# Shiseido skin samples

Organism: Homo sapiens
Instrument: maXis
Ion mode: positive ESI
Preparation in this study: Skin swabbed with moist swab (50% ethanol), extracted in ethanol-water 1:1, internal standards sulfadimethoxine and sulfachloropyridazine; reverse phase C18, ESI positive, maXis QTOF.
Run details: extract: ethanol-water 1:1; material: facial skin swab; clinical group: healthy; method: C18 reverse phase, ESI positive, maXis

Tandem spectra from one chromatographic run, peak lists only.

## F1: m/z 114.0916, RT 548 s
m/e | 96.0821 | 114.0902
int | 10 | 100

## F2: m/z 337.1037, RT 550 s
m/e | 82.9419 | 163.1421 | 204.1534 | 235.2047 | 293.1848 | 321.3214 | 337.1038
int | 9 | 7 | 8 | 10 | 9 | 2 | 100

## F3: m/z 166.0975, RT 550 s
m/e | 116.9707 | 124.1019 | 125.0844 | 143.0660 | 166.1002
int | 18 | 17 | 12 | 16 | 100

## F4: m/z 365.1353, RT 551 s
m/e | 180.8700 | 185.8908 | 284.8132 | 348.3213 | 365.1331
int | 8 | 13 | 7 | 7 | 100

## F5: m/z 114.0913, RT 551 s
m/e | 86.0565 | 114.0903
int | 10 | 100

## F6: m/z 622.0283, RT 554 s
m/e | 87.0449 | 103.1137 | 117.0912 | 243.9468 | 260.1237 | 289.9412 | 349.1840 | 375.2180 | 619.4572 | 622.0322
int | 22 | 22 | 38 | 34 | 24 | 22 | 22 | 28 | 30 | 100

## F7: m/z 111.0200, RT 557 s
m/e | 100.0118
int | 100

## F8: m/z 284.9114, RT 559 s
m/e | 118.0887 | 151.1166 | 227.1608 | 233.9001 | 256.1518 | 262.8953 | 263.8918 | 270.9272 | 279.9023 | 280.9113
int | 19 | 17 | 13 | 15 | 25 | 15 | 16 | 13 | 100 | 21

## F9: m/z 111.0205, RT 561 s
m/e | 100.0092
int | 100

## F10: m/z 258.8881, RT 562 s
m/e | 82.9466 | 90.9716 | 91.9801 | 199.1190 | 253.8634 | 257.1331
int | 100 | 65 | 85 | 23 | 75 | 71

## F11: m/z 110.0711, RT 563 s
m/e | 89.9995 | 110.0709
int | 29 | 100

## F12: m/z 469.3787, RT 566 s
m/e | 104.9693 | 136.0492 | 158.9700 | 162.9367 | 239.9904 | 240.9688 | 270.8587 | 287.1815 | 301.7866 | 469.3747
int | 13 | 17 | 13 | 17 | 11 | 15 | 16 | 11 | 13 | 100

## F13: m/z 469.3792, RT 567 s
m/e | 162.9063 | 253.1050 | 266.0078 | 274.9209 | 319.1143 | 427.0032 | 440.8208 | 453.3410 | 467.3511 | 469.3805
int | 13 | 12 | 9 | 7 | 10 | 12 | 9 | 8 | 11 | 100

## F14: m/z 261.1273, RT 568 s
m/e | 90.9779 | 167.0761 | 176.0267 | 213.1294
int | 100 | 87 | 60 | 74

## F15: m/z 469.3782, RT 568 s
m/e | 104.9681 | 143.1048 | 273.1177 | 287.1682 | 287.1945 | 288.1703 | 303.1055 | 443.7262 | 467.4453 | 469.3739
int | 11 | 16 | 11 | 20 | 12 | 15 | 10 | 14 | 8 | 100

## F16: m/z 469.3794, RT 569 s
m/e | 81.0317 | 118.0841 | 136.0660 | 240.9679 | 287.1726 | 303.1005 | 317.9410 | 321.2402 | 444.9495 | 469.3792
int | 4 | 5 | 5 | 4 | 7 | 6 | 4 | 5 | 5 | 100

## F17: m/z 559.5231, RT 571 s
m/e | 111.0548 | 115.0410 | 155.9766 | 222.8657 | 251.1503 | 281.1323 | 305.2451 | 346.9664 | 350.2763 | 354.9686
int | 65 | 100 | 67 | 83 | 50 | 56 | 56 | 54 | 62 | 68

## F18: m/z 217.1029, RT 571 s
m/e | 174.9516 | 217.1026
int | 13 | 100

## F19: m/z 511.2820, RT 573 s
m/e | 99.1152 | 142.9376 | 227.2363 | 311.0670 | 343.1697 | 344.9804 | 367.7901 | 469.3839 | 470.3725 | 509.2597
int | 18 | 100 | 19 | 16 | 16 | 28 | 14 | 19 | 27 | 19

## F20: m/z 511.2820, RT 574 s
m/e | 142.9376 | 143.9357 | 160.9479 | 206.8800 | 228.9928 | 282.2896 | 284.8611 | 469.3064 | 469.3769 | 509.0164
int | 100 | 9 | 10 | 8 | 8 | 7 | 9 | 7 | 16 | 7

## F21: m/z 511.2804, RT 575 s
m/e | 142.9391 | 143.9385 | 160.9497 | 163.0428 | 180.9261 | 241.8750 | 284.9081 | 424.1819 | 469.3833 | 511.2880
int | 100 | 9 | 15 | 10 | 9 | 9 | 13 | 9 | 25 | 14

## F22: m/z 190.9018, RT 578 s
m/e | 136.0915 | 146.9901 | 150.1132 | 169.9487 | 174.0008 | 178.9011
int | 42 | 26 | 55 | 100 | 41 | 54

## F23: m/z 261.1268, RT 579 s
m/e | 90.9794 | 220.0511 | 261.1240
int | 26 | 34 | 100

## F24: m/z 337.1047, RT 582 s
m/e | 133.0865 | 162.0757 | 190.9059 | 316.9786 | 319.2980 | 319.9217 | 335.1658 | 337.1044
int | 5 | 5 | 4 | 3 | 6 | 3 | 5 | 100

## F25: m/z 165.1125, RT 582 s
m/e | 124.0866 | 125.0725
int | 20 | 100

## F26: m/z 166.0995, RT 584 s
m/e | 107.0546 | 124.0906
int | 100 | 71

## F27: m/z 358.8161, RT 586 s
m/e | 123.1185 | 163.0923 | 203.1415 | 208.9177 | 242.8511 | 291.0789 | 357.2353
int | 100 | 86 | 77 | 62 | 40 | 53 | 59

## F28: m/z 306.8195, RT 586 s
m/e | 138.9078 | 166.8903 | 217.9610 | 224.8601 | 240.9140 | 242.8732 | 259.1720 | 288.1523 | 305.1560
int | 23 | 22 | 5 | 21 | 41 | 40 | 16 | 29 | 100

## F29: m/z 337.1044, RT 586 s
m/e | 100.9227 | 125.1295 | 133.9750 | 318.1415 | 319.3153 | 335.1290 | 335.1835 | 337.1065
int | 6 | 8 | 7 | 2 | 5 | 7 | 26 | 100

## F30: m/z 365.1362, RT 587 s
m/e | 133.0909 | 198.9903 | 211.9884 | 240.0554 | 307.1483 | 327.0482 | 341.0146 | 363.0122 | 363.2539 | 365.1328
int | 23 | 25 | 31 | 22 | 31 | 18 | 16 | 21 | 26 | 100
